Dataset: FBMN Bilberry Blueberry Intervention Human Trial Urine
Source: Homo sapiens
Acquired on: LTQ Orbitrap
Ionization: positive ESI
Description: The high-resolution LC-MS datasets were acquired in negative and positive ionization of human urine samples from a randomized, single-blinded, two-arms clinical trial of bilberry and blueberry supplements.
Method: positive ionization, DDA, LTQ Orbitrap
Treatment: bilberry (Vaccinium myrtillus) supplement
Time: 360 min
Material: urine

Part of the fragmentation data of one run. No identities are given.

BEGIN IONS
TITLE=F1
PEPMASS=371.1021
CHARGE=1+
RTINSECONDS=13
93.8564 13
93.8771 13
93.9038 10
94.8788 14
120.0811 16
130.9747 16
131.0176 14
131.0620 11
131.0908 9
195.8018 12
195.8319 11
195.8476 12
200.2099 19
270.1805 20
340.9611 44
343.0939 17
352.8909 17
355.0704 100
END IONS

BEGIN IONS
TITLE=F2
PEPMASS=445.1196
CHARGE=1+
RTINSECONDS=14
120.0783 15
130.9180 9
130.9298 10
130.9435 10
130.9620 14
131.0052 11
131.0156 11
131.0277 10
168.1230 10
195.8167 12
200.2082 18
270.1744 17
340.9662 48
343.1040 17
348.9273 12
352.8800 16
409.2583 12
429.0889 100
END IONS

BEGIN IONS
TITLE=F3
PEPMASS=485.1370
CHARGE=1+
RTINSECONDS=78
131.0656 9
131.1082 5
195.7791 7
195.8495 7
195.9324 5
196.0217 6
200.2102 9
235.0212 8
270.1411 5
270.1678 7
298.0530 100
340.8356 7
340.8897 21
340.9268 5
343.1015 9
352.8921 5
466.9952 11
474.9122 5
END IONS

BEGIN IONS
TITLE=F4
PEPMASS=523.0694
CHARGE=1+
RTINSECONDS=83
131.0102 7
131.0553 9
131.0712 7
131.1240 8
182.0817 28
195.7693 9
195.8666 7
195.9057 8
200.2091 9
262.7062 6
270.1748 10
283.6847 22
340.9096 26
343.1249 9
352.8847 8
363.1539 10
443.1125 100
467.0311 11
END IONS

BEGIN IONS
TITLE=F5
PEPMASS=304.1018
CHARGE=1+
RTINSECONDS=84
93.8741 12
93.8874 13
93.8976 12
94.8679 16
120.0664 22
130.9802 13
131.0244 12
131.1091 14
194.0662 64
195.8388 14
200.2096 25
233.0440 21
251.0555 100
258.0606 21
270.1509 24
276.0731 20
283.6850 32
286.0567 39
END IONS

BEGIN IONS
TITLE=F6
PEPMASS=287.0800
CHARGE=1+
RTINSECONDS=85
93.8737 8
93.8923 12
93.8986 6
93.9120 6
93.9401 7
94.8784 7
131.1289 6
131.1395 10
177.0675 100
195.8279 6
195.8855 7
195.9548 7
195.9778 8
196.0360 7
200.2061 8
207.0628 10
269.1503 12
270.1783 8
END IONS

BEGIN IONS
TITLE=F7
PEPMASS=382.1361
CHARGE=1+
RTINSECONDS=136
120.0831 17
131.0319 12
131.0793 12
131.0880 10
131.1128 10
131.1694 9
136.0618 100
172.9186 9
195.7965 23
195.8667 12
195.8863 11
195.9675 11
200.2067 19
270.1855 20
340.8966 50
343.1066 19
348.9373 10
352.8958 18
END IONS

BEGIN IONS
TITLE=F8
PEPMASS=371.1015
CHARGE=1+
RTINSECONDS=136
93.8611 9
93.8826 11
93.9101 10
93.9362 9
94.8927 10
131.0134 10
131.0827 12
195.7761 12
195.8481 12
195.8668 9
195.9259 9
200.2085 13
270.2227 13
340.8831 35
343.1009 15
352.9436 13
353.1440 16
355.0702 100
END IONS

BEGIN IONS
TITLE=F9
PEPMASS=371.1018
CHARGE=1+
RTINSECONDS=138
93.8602 8
93.8881 12
93.9143 9
93.9405 9
120.0817 8
130.9800 11
131.0538 9
131.0671 8
195.8005 13
195.8436 7
195.8777 8
200.2093 13
270.1763 12
340.9180 31
343.0946 9
352.8797 7
353.1501 9
355.0701 100
END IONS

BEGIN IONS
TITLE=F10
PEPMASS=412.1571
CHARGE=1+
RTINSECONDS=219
130.9478 6
130.9550 5
130.9926 5
131.0418 7
143.0141 6
168.1199 4
173.0447 9
195.7793 6
195.8579 6
200.2050 9
219.1056 4
236.0916 7
236.1328 8
282.0944 100
340.8526 24
343.1007 7
353.1527 12
394.1473 14
END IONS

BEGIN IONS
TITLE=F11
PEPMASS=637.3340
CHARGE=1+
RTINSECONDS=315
195.8046 14
195.8875 11
200.2102 16
323.3617 9
340.8959 40
340.9322 13
343.1013 19
348.9098 8
353.2126 17
380.2769 8
398.2903 27
443.2898 28
444.2942 100
466.9967 22
474.9086 12
480.7653 11
572.1445 28
592.3328 56
END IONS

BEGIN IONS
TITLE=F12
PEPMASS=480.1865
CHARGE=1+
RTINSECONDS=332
120.0849 7
131.0358 6
131.1186 4
195.8035 4
195.8809 4
195.8982 5
200.2122 7
203.0704 100
221.0817 7
270.1891 7
304.1549 88
340.8772 16
343.0968 6
352.8998 6
379.1024 21
409.2766 4
466.9884 8
474.9225 5
END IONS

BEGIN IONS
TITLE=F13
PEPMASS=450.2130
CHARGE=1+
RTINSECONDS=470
120.0649 9
130.8997 10
130.9111 12
130.9548 10
168.1111 10
172.8929 9
195.8187 11
195.8980 12
200.2078 18
229.1256 34
257.1572 82
270.1425 10
274.1837 100
340.9564 44
343.0846 12
352.8347 12
409.2132 10
433.1899 12
END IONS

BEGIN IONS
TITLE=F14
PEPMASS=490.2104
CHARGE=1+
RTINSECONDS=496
120.0680 10
130.9767 12
131.0058 11
195.7892 9
200.2047 13
229.0861 12
270.1541 12
314.1753 100
340.8345 8
340.9299 15
340.9718 25
341.0086 10
343.0635 13
352.8520 11
409.2227 10
466.9467 15
474.8916 9
480.2715 9
END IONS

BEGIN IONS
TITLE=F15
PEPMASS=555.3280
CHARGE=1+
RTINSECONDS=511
195.7800 13
200.2045 18
257.2264 100
270.1876 15
283.2409 15
301.2529 44
319.2634 47
340.9349 11
340.9857 50
341.0979 10
343.0858 14
348.9061 10
352.8939 13
433.2585 27
466.9772 21
474.9040 11
477.2846 93
480.3316 11
END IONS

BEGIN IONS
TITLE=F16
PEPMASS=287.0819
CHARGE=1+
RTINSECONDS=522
70.9213 5
71.9761 4
93.8635 6
93.8731 5
93.8901 4
94.8796 5
120.0813 7
130.9593 6
131.0021 6
131.0131 5
131.0343 4
131.0608 4
131.0746 4
177.0674 100
195.8163 4
195.8959 5
200.2057 7
270.1812 7
END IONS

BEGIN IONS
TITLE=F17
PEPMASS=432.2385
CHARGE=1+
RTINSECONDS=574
120.0642 7
130.9408 7
130.9489 5
130.9635 7
130.9837 11
131.0278 7
131.0387 11
131.0843 8
195.7717 9
195.8506 8
200.2065 10
270.1556 8
340.8990 11
340.9448 29
343.0786 10
348.9189 6
352.8608 11
387.1805 100
END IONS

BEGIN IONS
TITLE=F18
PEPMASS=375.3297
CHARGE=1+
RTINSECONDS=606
93.8586 3
93.8848 3
94.8716 2
130.9453 2
130.9659 3
130.9895 3
131.0214 4
131.0654 3
137.1319 3
195.8099 3
200.2060 3
211.2059 23
229.2144 3
270.1599 3
313.2376 100
341.0187 11
343.0918 3
352.8613 5
END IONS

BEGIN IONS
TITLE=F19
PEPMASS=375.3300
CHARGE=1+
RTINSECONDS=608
93.8684 2
130.8962 3
130.9199 3
130.9390 2
130.9627 4
131.0162 3
147.1205 4
168.1156 3
195.7980 2
200.2064 5
211.2059 27
270.1737 4
313.2377 100
323.3369 3
341.0157 12
343.0917 5
348.9717 3
352.8743 3
END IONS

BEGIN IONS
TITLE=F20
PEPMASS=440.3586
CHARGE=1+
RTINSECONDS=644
130.9159 8
130.9347 10
130.9668 6
130.9756 5
131.0002 5
168.1180 7
195.7765 7
195.8235 5
195.8612 5
200.2053 9
270.2151 6
340.9614 28
341.0658 6
343.0963 9
348.9194 5
352.9147 6
409.2888 5
423.3318 100
END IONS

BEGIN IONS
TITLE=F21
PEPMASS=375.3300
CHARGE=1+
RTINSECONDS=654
93.9055 8
120.0828 15
130.9480 11
130.9736 9
130.9911 15
168.1141 11
195.7684 12
195.8092 11
195.8438 13
200.2026 14
211.2058 26
270.1846 13
313.2376 100
341.0121 48
341.1187 9
341.2332 9
343.0899 13
352.8911 17
END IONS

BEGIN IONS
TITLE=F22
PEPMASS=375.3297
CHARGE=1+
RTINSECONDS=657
93.8564 12
93.8619 10
93.8826 10
93.8882 9
94.8609 11
120.0584 10
130.9385 10
131.0575 9
195.7940 12
195.8741 10
200.2027 16
211.2047 24
270.1320 14
313.2376 100
341.0169 41
343.0935 12
348.9067 10
352.8234 13
END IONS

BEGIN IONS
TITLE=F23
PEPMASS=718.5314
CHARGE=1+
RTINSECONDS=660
195.7759 11
195.8522 10
200.2032 13
243.2324 5
270.1636 11
287.2562 9
341.0082 34
343.0772 11
352.8654 11
409.2373 10
466.9635 19
474.9215 9
480.2885 7
571.5828 23
634.0786 7
672.4288 27
691.6160 5
701.5045 100
END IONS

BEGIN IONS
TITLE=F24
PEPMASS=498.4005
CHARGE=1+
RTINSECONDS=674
130.9335 6
130.9459 8
130.9739 10
131.0276 8
131.1073 8
195.8020 8
195.8429 7
200.2009 12
270.1385 13
323.7945 6
341.0201 36
343.0929 11
352.8307 13
409.2000 9
466.9822 19
474.9190 9
480.2431 8
481.3739 100
END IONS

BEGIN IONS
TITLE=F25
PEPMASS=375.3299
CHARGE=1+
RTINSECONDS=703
93.8573 13
93.8815 16
93.9074 10
120.0828 15
130.9549 11
130.9699 10
131.0114 11
131.0575 15
195.7805 14
195.9100 12
200.2020 16
211.2057 22
270.1832 19
283.6849 29
313.2378 100
341.0410 46
343.0880 11
352.8907 14
END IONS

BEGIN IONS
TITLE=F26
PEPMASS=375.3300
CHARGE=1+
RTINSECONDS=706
93.8762 14
93.8907 11
93.9030 10
120.0572 13
130.9742 14
131.0159 16
131.0504 14
131.0852 12
195.7678 14
195.8135 12
195.8949 12
200.2018 18
211.2060 16
270.1276 15
313.2378 100
341.0230 48
343.0973 16
352.8197 16
END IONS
